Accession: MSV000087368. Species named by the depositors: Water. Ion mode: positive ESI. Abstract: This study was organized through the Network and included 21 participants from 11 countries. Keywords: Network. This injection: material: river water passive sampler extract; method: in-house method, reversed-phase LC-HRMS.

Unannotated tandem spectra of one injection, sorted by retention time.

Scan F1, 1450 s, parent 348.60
105.068 999
107.083 819
109.099 759
119.082 877
121.096 664
121.099 662
131.086 616
133.099 748
145.097 936
157.099 680
159.113 582
339.194 635
339.197 635
341.129 830

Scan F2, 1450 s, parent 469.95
107.083 101
236.146 820
236.151 831
237.159 99
439.241 107
448.306 297
449.314 94
453.230 95
465.221 93
466.288 105
466.312 999
467.295 133
467.316 282
467.322 210

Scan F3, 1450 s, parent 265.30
105.068 999
105.071 543
119.084 628
129.070 615
131.084 668
133.098 558
143.082 561
145.097 718
145.101 544
157.097 598
157.101 709
165.045 776
165.048 649
256.296 718

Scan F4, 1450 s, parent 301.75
105.068 734
107.085 750
109.098 676
119.084 878
131.084 760
133.101 840
145.096 573
145.101 999
157.097 760
157.102 758
171.116 594
211.147 678
285.146 633
299.162 635

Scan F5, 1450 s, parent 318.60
60.043 956
60.045 924
81.070 600
105.068 737
107.082 810
109.100 567
119.085 999
121.099 700
133.098 614
133.101 632
143.085 577
169.097 557
282.276 636
313.180 636

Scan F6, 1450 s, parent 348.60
95.084 591
107.083 853
109.099 619
119.082 721
119.085 999
121.099 667
131.082 627
131.085 732
133.098 603
133.101 599
145.101 829
147.117 597
159.115 699
341.126 789

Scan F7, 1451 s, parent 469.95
236.148 999
437.266 144
439.215 128
448.300 285
448.305 324
449.305 122
451.244 122
455.231 124
459.269 125
465.267 122
466.315 925
466.321 703
467.313 246
467.325 141

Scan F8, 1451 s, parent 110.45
55.934 787
57.934 999
58.064 822
59.071 246
59.930 315
62.928 405
65.037 166
71.928 555
72.936 769
77.037 319
79.052 156
81.935 550
81.938 448
91.054 270

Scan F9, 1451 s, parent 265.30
95.084 613
105.066 720
105.069 680
119.084 885
131.084 817
133.098 614
143.083 711
145.097 687
145.101 699
157.097 665
157.102 762
165.045 999
165.048 816
256.299 735

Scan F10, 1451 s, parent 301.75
81.069 657
105.068 948
107.082 844
119.082 999
121.099 699
131.082 772
133.098 668
133.101 693
145.099 821
157.101 662
159.113 837
169.099 872
171.118 704
285.149 681

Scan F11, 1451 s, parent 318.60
60.043 999
60.045 500
95.083 439
105.069 550
107.083 448
119.081 490
119.085 535
121.099 467
133.099 459
145.097 487
157.101 567
159.113 445
171.115 505
313.175 523

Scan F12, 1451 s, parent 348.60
95.084 605
107.083 778
109.099 617
119.081 602
119.084 789
121.099 843
131.084 785
133.099 761
143.083 812
145.097 795
159.115 594
171.118 602
341.123 922
341.131 999

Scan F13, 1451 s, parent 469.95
236.144 787
236.150 999
448.303 435
448.308 326
455.258 303
457.237 270
466.297 395
466.303 546
466.315 971
467.237 295
467.295 284
467.304 412
467.310 274
467.319 278

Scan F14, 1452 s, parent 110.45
55.934 796
57.934 999
58.064 766
59.072 289
59.928 378
62.928 530
65.037 147
71.928 600
72.936 741
77.037 315
79.054 185
81.935 606
89.938 147
91.054 259

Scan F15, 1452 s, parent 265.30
105.066 893
105.069 773
107.085 517
119.084 818
131.084 568
133.101 582
143.083 729
145.099 907
157.101 917
159.115 498
165.047 999
171.113 611
173.133 546
256.299 667

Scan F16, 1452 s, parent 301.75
105.068 865
105.071 556
107.082 741
109.101 592
119.082 786
119.088 559
133.101 641
145.099 999
157.101 588
159.118 615
161.096 745
169.099 574
171.115 648
285.149 616

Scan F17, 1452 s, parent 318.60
60.042 665
60.045 725
81.069 756
105.068 751
107.082 820
119.085 739
121.099 681
143.085 672
145.099 999
157.095 728
157.101 687
165.047 862
313.177 779
315.193 722

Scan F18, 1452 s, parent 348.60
105.068 610
107.085 766
109.102 590
119.082 775
119.085 999
121.099 683
131.084 577
133.098 663
145.099 630
157.099 736
159.111 579
341.118 557
341.126 735
341.136 607

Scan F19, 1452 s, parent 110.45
51.022 189
55.934 894
57.934 999
58.064 801
59.073 269
59.928 319
62.928 416
65.038 171
71.928 579
72.936 823
77.037 363
79.054 186
81.937 659
91.054 397

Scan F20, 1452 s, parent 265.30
105.068 738
119.081 538
119.084 884
131.084 627
133.099 506
143.082 692
145.097 683
145.101 731
157.097 720
159.115 720
159.118 517
165.045 999
256.294 547
256.299 632

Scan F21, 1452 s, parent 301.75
105.068 936
107.083 773
109.101 761
119.084 999
121.099 749
131.082 720
133.098 820
145.096 665
145.101 726
157.101 648
169.099 663
171.113 660
173.095 618
285.146 755

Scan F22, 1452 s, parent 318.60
69.068 391
95.084 548
105.069 530
107.083 493
119.082 410
119.085 549
121.098 364
145.097 429
145.101 359
157.101 531
165.045 952
165.049 999
311.161 364
313.170 402

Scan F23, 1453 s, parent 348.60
105.068 930
107.083 736
107.086 780
109.099 776
119.082 912
121.099 932
133.101 789
145.097 863
149.093 742
157.101 796
159.113 860
171.115 689
341.129 985
341.134 999

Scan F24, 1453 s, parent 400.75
72.080 999
107.085 536
109.098 485
109.101 483
119.084 620
121.098 631
133.098 474
145.097 571
147.117 478
173.131 477
377.220 477
377.258 905
377.269 655
393.236 486

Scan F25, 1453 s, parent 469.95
95.084 724
107.085 723
236.148 999
435.249 706
437.225 725
441.218 756
441.253 716
445.222 734
453.227 727
455.264 732
457.219 713
465.248 725
466.312 741
466.318 748

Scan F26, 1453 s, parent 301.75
105.065 710
105.069 999
107.085 714
119.084 724
121.101 568
133.099 710
133.102 589
143.085 641
145.099 685
157.099 691
159.113 660
165.045 787
171.115 628
285.146 618

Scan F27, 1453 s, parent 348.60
95.087 570
105.066 683
107.083 746
119.084 999
121.097 568
121.101 572
133.099 761
145.099 673
157.101 574
159.113 560
173.130 591
175.110 620
341.126 574
341.131 647

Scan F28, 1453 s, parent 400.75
72.079 999
105.068 438
107.082 428
107.085 462
109.100 433
119.084 418
121.101 409
133.098 424
157.097 435
377.241 408
377.252 634
377.260 690
377.266 551
395.212 399

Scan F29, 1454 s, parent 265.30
105.069 656
107.083 573
119.082 695
119.085 556
129.068 516
131.084 605
143.082 688
145.099 592
145.102 484
157.101 745
165.045 999
165.048 833
173.130 486
256.299 612

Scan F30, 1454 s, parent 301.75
105.066 409
105.069 468
107.085 434
119.084 574
121.101 410
131.082 466
133.098 527
145.099 589
145.102 415
157.097 421
165.045 999
165.048 969
171.113 537
299.166 458

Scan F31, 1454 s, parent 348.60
95.085 768
105.068 786
107.082 779
107.085 891
119.082 819
119.085 694
121.097 781
133.098 929
145.099 900
157.099 999
159.118 725
173.096 788
331.188 844
341.126 738

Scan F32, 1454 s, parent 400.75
72.077 689
72.080 999
105.066 766
107.085 679
119.084 727
121.096 490
121.099 543
133.099 528
145.099 614
159.113 540
185.129 503
373.200 589
377.258 760
377.263 580

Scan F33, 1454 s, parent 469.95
435.210 858
437.228 943
437.234 913
437.281 859
439.238 999
439.291 805
441.273 860
443.240 917
451.250 826
453.238 792
455.228 893
457.255 884
463.264 839
465.227 964

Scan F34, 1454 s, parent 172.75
77.037 488
79.052 391
91.054 999
105.068 962
107.085 341
115.051 559
117.068 390
119.084 540
128.059 574
129.068 536
131.084 370
141.067 427
142.076 355
165.068 319

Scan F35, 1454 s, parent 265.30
105.069 617
107.085 462
119.084 614
131.082 564
131.085 531
133.101 486
143.083 625
145.099 548
157.099 605
159.113 506
165.047 999
169.099 438
171.115 510
256.301 526

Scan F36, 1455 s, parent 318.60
57.068 51
69.069 47
133.098 50
164.036 58
164.040 45
165.047 999
166.047 123
275.158 52
303.150 253
303.159 120
304.148 46
313.172 53
313.180 60
315.193 41

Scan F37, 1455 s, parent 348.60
105.069 769
107.083 832
107.086 764
109.062 694
109.098 674
119.082 999
121.096 679
121.099 843
131.084 787
133.099 856
145.097 767
145.101 765
147.118 682
159.113 776

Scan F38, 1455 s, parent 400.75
72.080 790
72.082 682
107.085 751
109.099 769
119.082 999
121.097 610
121.101 646
133.098 617
145.099 907
159.113 665
171.113 657
377.250 766
377.258 678
377.263 881

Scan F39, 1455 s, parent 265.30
105.068 730
105.071 573
119.084 758
133.098 517
133.101 488
143.083 699
145.097 726
157.097 617
157.101 617
159.115 636
165.043 858
165.047 999
171.113 478
256.299 526

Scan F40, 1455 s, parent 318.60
57.067 33
57.069 42
69.070 38
105.069 29
164.036 54
164.042 43
165.047 999
166.049 67
167.042 30
275.158 50
303.150 192
303.162 74
304.150 35
304.155 41

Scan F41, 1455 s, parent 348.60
105.069 627
107.085 778
109.099 601
119.082 999
119.087 698
121.099 733
131.084 599
133.099 567
135.078 553
143.085 559
145.097 662
157.097 557
159.078 610
159.115 600

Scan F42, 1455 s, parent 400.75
72.080 692
105.068 632
107.085 999
109.098 740
119.084 680
121.099 682
133.101 749
135.078 721
145.099 775
147.115 757
171.115 710
173.093 643
377.258 666
377.263 823

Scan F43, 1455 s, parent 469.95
107.082 825
119.085 799
433.221 741
435.243 776
439.232 812
441.217 835
441.232 779
445.222 749
447.245 793
449.224 749
453.244 730
455.261 774
459.233 999
467.282 758

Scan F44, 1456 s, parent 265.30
105.068 808
119.082 742
131.084 539
133.099 545
143.082 613
143.085 672
145.099 605
155.082 534
157.097 612
157.102 574
159.113 572
165.045 999
171.113 571
256.299 673

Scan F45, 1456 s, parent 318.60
57.069 32
69.068 32
139.110 28
145.099 26
164.038 51
165.047 999
166.046 61
166.049 62
167.040 31
167.044 33
275.155 53
303.152 221
304.150 28
304.155 41

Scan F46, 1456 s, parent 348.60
81.066 615
81.068 612
105.069 654
107.083 999
119.082 994
119.085 965
121.101 918
143.082 723
145.099 801
147.115 797
157.099 710
159.111 802
159.117 631
171.115 719

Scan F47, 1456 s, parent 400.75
72.080 999
107.082 839
109.098 905
119.082 926
119.085 774
121.101 791
133.099 766
135.078 791
145.099 836
147.112 825
157.099 784
159.113 725
377.266 920
385.177 743

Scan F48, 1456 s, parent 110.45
55.934 919
55.936 392
57.934 999
58.064 841
59.072 255
59.930 420
62.928 415
65.037 143
71.927 590
72.936 826
77.037 294
79.054 150
81.935 630
91.052 272

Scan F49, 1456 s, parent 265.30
81.067 638
105.068 918
119.084 730
131.082 642
131.085 782
133.098 655
143.083 812
145.099 758
157.097 753
157.101 876
159.115 739
165.045 999
165.048 655
171.115 653

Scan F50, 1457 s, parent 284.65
105.068 569
107.082 440
119.084 467
131.085 490
133.099 391
143.083 362
145.099 532
145.102 381
157.095 380
157.099 615
159.113 365
165.045 999
165.050 607
171.115 348

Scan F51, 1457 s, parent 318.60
57.068 27
69.068 24
119.084 18
133.099 19
139.110 24
164.038 43
165.047 999
166.047 66
167.042 25
167.046 22
275.155 43
275.165 22
303.150 177
304.148 29

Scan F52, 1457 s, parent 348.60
105.069 859
107.083 841
119.084 999
121.102 720
131.081 652
131.084 569
133.098 619
133.101 659
135.079 602
143.083 601
145.099 880
147.115 619
157.097 715
171.113 581

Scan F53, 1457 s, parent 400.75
72.079 709
109.098 832
119.081 791
119.084 852
121.099 999
133.099 762
133.102 831
145.097 676
173.130 702
373.189 718
377.252 675
377.260 813
393.228 799
393.239 699

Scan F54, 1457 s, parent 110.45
55.934 807
57.934 999
58.064 803
59.071 274
59.929 280
62.928 447
65.038 148
65.040 140
71.928 498
72.936 648
77.037 303
79.052 200
81.935 493
91.054 232

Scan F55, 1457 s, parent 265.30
105.069 795
107.086 497
119.084 999
129.070 526
131.084 685
133.098 690
133.101 585
143.082 626
145.096 536
145.099 765
153.015 725
157.099 629
159.115 573
171.115 767

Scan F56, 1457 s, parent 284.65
105.069 935
107.083 567
107.086 555
119.082 999
121.096 517
131.082 605
133.099 790
143.084 729
145.101 892
157.097 548
159.115 773
165.043 715
171.113 531
183.114 600

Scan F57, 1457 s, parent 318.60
57.068 30
69.069 25
119.085 19
139.111 21
164.038 48
165.047 999
166.049 64
167.040 23
167.044 25
275.153 34
275.160 41
303.152 175
304.153 26
304.158 28

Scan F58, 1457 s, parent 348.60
105.066 794
109.098 686
119.082 810
119.085 999
121.101 729
131.084 789
133.098 884
133.101 772
145.097 844
147.115 726
157.099 799
159.115 677
171.115 673
172.112 680

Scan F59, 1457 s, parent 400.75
72.081 834
107.082 854
107.085 850
109.099 964
119.081 914
119.085 902
121.101 999
133.098 922
133.101 936
145.099 807
149.093 848
159.115 839
294.166 946
393.223 913

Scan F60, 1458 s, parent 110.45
55.053 156
55.933 857
56.940 158
57.934 999
58.064 839
59.072 304
59.929 324
62.928 393
71.928 651
72.936 679
77.037 383
81.935 549
91.051 227
91.054 247

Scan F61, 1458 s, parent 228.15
81.069 551
91.052 704
105.068 999
107.083 599
119.082 980
128.059 529
129.068 556
131.082 629
131.086 534
133.099 543
143.082 659
145.099 697
157.099 553
165.068 546

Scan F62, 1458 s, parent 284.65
105.066 666
107.082 945
119.082 999
119.085 738
121.099 557
131.084 751
133.099 701
143.082 599
145.101 787
157.097 672
157.101 754
159.115 566
171.117 625
181.096 571

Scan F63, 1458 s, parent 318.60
57.068 26
57.070 26
69.069 26
133.098 27
164.036 42
165.047 999
166.049 67
167.040 32
167.044 25
275.153 39
275.158 48
303.152 192
304.150 25
304.158 30

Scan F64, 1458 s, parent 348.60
105.068 766
107.082 720
107.085 889
119.081 829
119.084 999
121.098 639
133.099 703
135.076 637
143.084 699
145.097 756
159.113 671
294.166 964
294.171 685
329.168 587

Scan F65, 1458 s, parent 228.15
91.052 825
95.084 519
105.068 999
107.083 640
119.082 979
129.066 675
131.081 553
131.084 663
133.099 601
143.084 618
145.099 779
153.017 523
157.097 586
165.068 653

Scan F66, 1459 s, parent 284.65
81.067 478
105.066 785
107.083 562
119.085 999
131.084 573
133.101 588
143.082 497
145.097 649
157.099 739
159.115 544
180.077 546
192.079 627
207.090 506
208.074 777

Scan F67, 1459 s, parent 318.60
57.069 31
69.069 29
139.108 28
164.036 42
165.047 999
166.047 59
166.053 46
167.042 29
275.151 30
275.156 46
275.163 26
303.152 205
304.148 25
304.153 29

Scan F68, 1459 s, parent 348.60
105.069 510
107.085 536
119.082 580
121.101 562
133.098 605
135.076 510
145.099 665
157.101 535
159.113 581
171.115 508
207.086 536
294.159 680
294.164 999
342.369 520

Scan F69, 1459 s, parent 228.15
79.052 529
91.054 819
105.068 999
119.084 918
129.068 596
131.084 587
133.099 582
143.082 630
145.099 658
153.017 717
157.099 576
180.077 568
190.063 733
207.090 750

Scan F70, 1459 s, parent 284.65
105.069 705
107.085 683
119.084 731
143.087 614
145.099 701
155.082 635
159.117 647
165.067 630
180.079 999
185.131 610
192.081 952
207.090 718
208.072 748
208.076 947

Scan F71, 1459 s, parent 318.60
57.067 23
57.070 29
69.069 35
119.084 26
133.098 32
139.108 27
164.038 41
165.047 999
166.047 62
167.044 29
275.156 42
275.160 40
303.150 178
304.153 27

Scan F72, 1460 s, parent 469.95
159.111 451
207.086 470
207.090 568
300.146 523
433.230 490
433.245 454
439.235 456
439.247 571
441.224 537
441.229 443
447.239 535
461.224 768
461.239 999
467.246 497

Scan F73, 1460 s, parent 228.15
91.054 720
105.068 999
107.083 632
119.084 951
129.068 704
143.082 638
145.099 699
153.015 963
178.074 617
180.077 846
180.081 679
190.061 779
190.065 771
207.091 988

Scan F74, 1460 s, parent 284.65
105.066 474
105.069 636
107.083 455
119.082 537
119.085 473
131.082 482
145.099 599
157.099 452
165.067 566
180.079 844
192.077 837
207.091 663
208.072 999
208.078 947

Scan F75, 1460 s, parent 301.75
55.051 22
55.053 49
55.055 22
165.047 999
166.047 49
167.040 26
167.044 25
180.077 52
180.083 33
192.075 21
207.091 139
208.076 24
208.092 24
294.166 28

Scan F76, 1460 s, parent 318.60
57.069 27
69.069 33
164.038 33
165.047 999
166.047 60
166.051 75
167.040 27
181.047 39
275.153 49
275.158 57
303.150 173
303.155 177
304.153 38
304.160 28

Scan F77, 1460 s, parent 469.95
173.132 382
207.084 594
207.089 479
207.093 523
300.146 999
300.156 411
433.221 374
439.241 401
443.237 428
455.192 405
455.234 530
455.240 398
461.233 955
461.242 687

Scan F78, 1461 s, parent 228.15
91.052 671
105.068 967
119.082 828
129.068 520
145.099 601
152.058 557
153.014 854
153.017 999
157.101 526
180.079 839
190.059 593
190.063 910
205.075 560
207.091 998

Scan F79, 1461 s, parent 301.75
55.054 36
165.047 999
166.047 60
167.040 28
180.079 72
190.063 27
192.075 34
206.082 36
207.091 228
208.078 36
208.090 32
208.096 27
235.090 26
294.166 50

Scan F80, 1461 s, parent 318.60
57.068 21
69.069 27
69.071 19
164.038 24
165.047 999
166.049 66
167.042 29
167.046 22
181.049 29
275.156 48
294.168 18
303.152 164
304.153 24
304.158 22

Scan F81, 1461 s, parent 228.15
91.051 691
91.054 752
105.069 999
107.082 690
119.082 800
145.099 629
153.015 981
178.073 599
180.077 858
180.081 867
190.063 973
205.073 567
206.084 578
207.091 984

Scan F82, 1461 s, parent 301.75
55.053 48
165.047 999
166.047 57
180.079 100
190.063 35
192.077 53
192.081 43
206.082 42
207.091 318
208.076 70
208.090 41
208.094 38
294.164 67
294.173 40

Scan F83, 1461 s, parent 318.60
57.068 23
69.068 35
139.110 18
164.037 28
164.042 18
165.047 999
166.049 68
167.040 31
181.049 25
219.095 18
275.156 62
303.152 205
304.146 18
304.155 32

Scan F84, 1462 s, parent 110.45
51.023 150
55.052 142
55.933 695
57.934 999
58.064 832
59.072 298
59.929 237
62.928 387
65.037 172
71.928 554
72.936 721
77.037 362
81.935 551
91.052 262

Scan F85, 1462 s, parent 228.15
91.052 645
105.068 999
107.083 652
119.084 819
129.067 605
143.082 640
145.099 563
152.060 559
153.017 802
180.079 797
190.061 738
190.065 806
207.091 909
207.095 745

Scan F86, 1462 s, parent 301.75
55.053 88
165.047 999
166.047 72
180.079 130
190.061 55
190.065 54
192.077 74
206.082 77
207.091 464
208.076 55
208.092 91
208.096 62
294.164 72
294.171 64

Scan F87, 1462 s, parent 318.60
57.068 26
69.069 27
139.110 18
164.037 23
164.040 21
165.047 999
166.049 66
167.044 29
181.049 18
219.095 16
275.158 53
275.167 17
303.152 181
304.158 31

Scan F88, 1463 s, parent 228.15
91.054 679
93.069 506
105.068 999
107.083 579
119.084 846
131.084 466
133.097 463
145.097 519
151.111 461
153.017 500
157.101 503
180.081 464
190.065 545
207.090 618

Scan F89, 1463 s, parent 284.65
105.068 901
119.084 935
133.097 735
145.102 794
157.099 857
157.102 712
159.115 698
165.068 741
165.072 872
180.081 776
192.077 999
192.081 816
194.094 652
208.073 809

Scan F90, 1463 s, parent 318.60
57.069 26
69.069 27
132.066 14
139.110 21
164.036 17
164.040 19
165.047 999
166.049 63
167.042 28
219.092 17
275.153 46
275.158 58
303.152 196
304.155 32

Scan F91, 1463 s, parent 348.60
107.082 515
107.085 528
119.085 578
133.101 617
145.097 512
157.090 470
159.117 493
172.108 999
172.111 962
173.130 450
291.147 645
291.156 453
294.161 695
294.168 759
